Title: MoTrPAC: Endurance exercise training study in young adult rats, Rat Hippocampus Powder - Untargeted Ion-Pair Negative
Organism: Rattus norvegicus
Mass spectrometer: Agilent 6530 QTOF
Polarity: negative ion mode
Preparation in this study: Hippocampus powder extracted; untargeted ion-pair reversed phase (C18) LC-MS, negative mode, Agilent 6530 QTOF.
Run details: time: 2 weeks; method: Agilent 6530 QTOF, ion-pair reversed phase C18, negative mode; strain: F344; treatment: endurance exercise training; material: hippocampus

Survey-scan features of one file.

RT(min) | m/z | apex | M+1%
1.43 | 694.139 | 2.7e3 | -
1.43 | 543.171 | 2.7e3 | -
1.43 | 889.236 | 2.5e3 | 25
1.43 | 617.149 | 2.4e3 | -
1.43 | 684.189 | 2.1e3 | -
1.43 | 1191.338 | 1.9e3 | -
1.43 | 774.140 | 1.8e3 | -
1.43 | 988.208 | 1.4e3 | -
1.43 | 425.144 | 1.3e3 | -
1.43 | 196.029 | 1.3e3 | -
1.43 | 905.208 | 1.2e3 | -
1.43 | 847.189 | 1.1e3 | -
1.43 | 591.067 | 9.1e2 | -
1.43 | 502.052 | 8.9e2 | -
1.43 | 749.227 | 8.9e2 | -
1.43 | 434.081 | 8.6e2 | -
1.44 | 1018.223 | 3.8e3 | 33
1.44 | 835.156 | 3.3e3 | -
1.44 | 1060.271 | 3.2e3 | 38
1.44 | 899.185 | 3.1e3 | 25
1.44 | 1040.204 | 2.8e3 | -
1.44 | 758.167 | 2.4e3 | 33
1.44 | 1159.244 | 2.3e3 | -
1.44 | 915.158 | 1.9e3 | -
1.44 | 716.121 | 1.7e3 | -
1.44 | 976.174 | 1.6e3 | -
1.44 | 998.156 | 1.6e3 | -
1.44 | 873.109 | 1.5e3 | -
1.44 | 1030.250 | 1.5e3 | 53
1.44 | 566.163 | 1.2e3 | -
1.44 | 921.168 | 1.0e3 | -
1.44 | 732.089 | 1.0e3 | -
1.44 | 1117.199 | 9.4e2 | -
1.44 | 210.088 | 9.1e2 | -
1.46 | 78.960 | 3.3e3 | -
1.46 | 1181.221 | 2.2e3 | 39
1.46 | 242.080 | 1.9e3 | -
1.46 | 1102.313 | 1.6e3 | -
1.46 | 1082.251 | 1.6e3 | -
1.46 | 941.232 | 1.6e3 | -
1.46 | 1139.178 | 1.5e3 | -
1.46 | 1197.194 | 1.4e3 | -
1.46 | 1014.128 | 1.2e3 | -
1.46 | 857.139 | 1.1e3 | -
1.46 | 800.213 | 1.1e3 | -
1.46 | 1062.184 | 1.1e3 | -
1.46 | 1020.140 | 1.0e3 | -
1.46 | 957.204 | 1.0e3 | -
1.46 | 1078.155 | 9.4e2 | -
1.46 | 1155.151 | 8.9e2 | -
1.48 | 477.970 | 1.1e3 | -
1.48 | 222.015 | 9.2e2 | -
1.49 | 643.070 | 2.4e3 | -
1.49 | 1112.266 | 2.1e3 | 29
1.49 | 806.070 | 1.9e3 | -
1.49 | 967.156 | 1.7e3 | 33
1.49 | 993.230 | 1.6e3 | -
1.49 | 669.148 | 1.5e3 | -
1.49 | 685.116 | 1.4e3 | -
1.49 | 769.117 | 1.4e3 | -
1.49 | 116.072 | 1.3e3 | -
1.49 | 1134.249 | 1.2e3 | -
1.49 | 1128.143 | 1.2e3 | 50
1.49 | 1109.175 | 1.1e3 | -
1.49 | 1126.140 | 1.0e3 | -
1.49 | 562.069 | 9.7e2 | -
1.49 | 1084.094 | 9.6e2 | -
1.49 | 1172.111 | 9.3e2 | -
1.49 | 1007.109 | 9.2e2 | -
1.51 | 1066.124 | 3.8e3 | 25
1.51 | 951.183 | 3.7e3 | 22
1.51 | 627.098 | 3.6e3 | -
1.51 | 1092.200 | 3.6e3 | 31
1.51 | 784.088 | 3.6e3 | 30
1.51 | 746.135 | 3.2e3 | 24
1.51 | 925.107 | 3.2e3 | -
1.51 | 947.089 | 2.8e3 | -
1.51 | 601.021 | 2.6e3 | -
1.51 | 971.248 | 2.2e3 | -
1.51 | 931.118 | 2.0e3 | -
1.51 | 830.229 | 1.6e3 | -
1.51 | 1130.152 | 1.6e3 | -
1.51 | 790.100 | 1.5e3 | -
1.51 | 174.041 | 1.5e3 | -
1.51 | 969.072 | 1.5e3 | -
1.51 | 1114.184 | 1.4e3 | -
1.51 | 689.209 | 1.2e3 | -
1.51 | 1104.075 | 1.2e3 | -
1.51 | 1150.216 | 1.2e3 | -
1.51 | 989.135 | 1.2e3 | -
1.51 | 1148.129 | 1.1e3 | -
1.51 | 781.992 | 1.1e3 | -
1.51 | 828.053 | 1.1e3 | -
1.51 | 1152.135 | 9.6e2 | -
1.53 | 810.164 | 2.5e3 | 34
1.53 | 486.078 | 2.2e3 | -
1.53 | 314.029 | 1.5e3 | -
1.53 | 846.109 | 1.5e3 | -
1.53 | 826.138 | 1.4e3 | -
1.53 | 987.123 | 1.3e3 | -
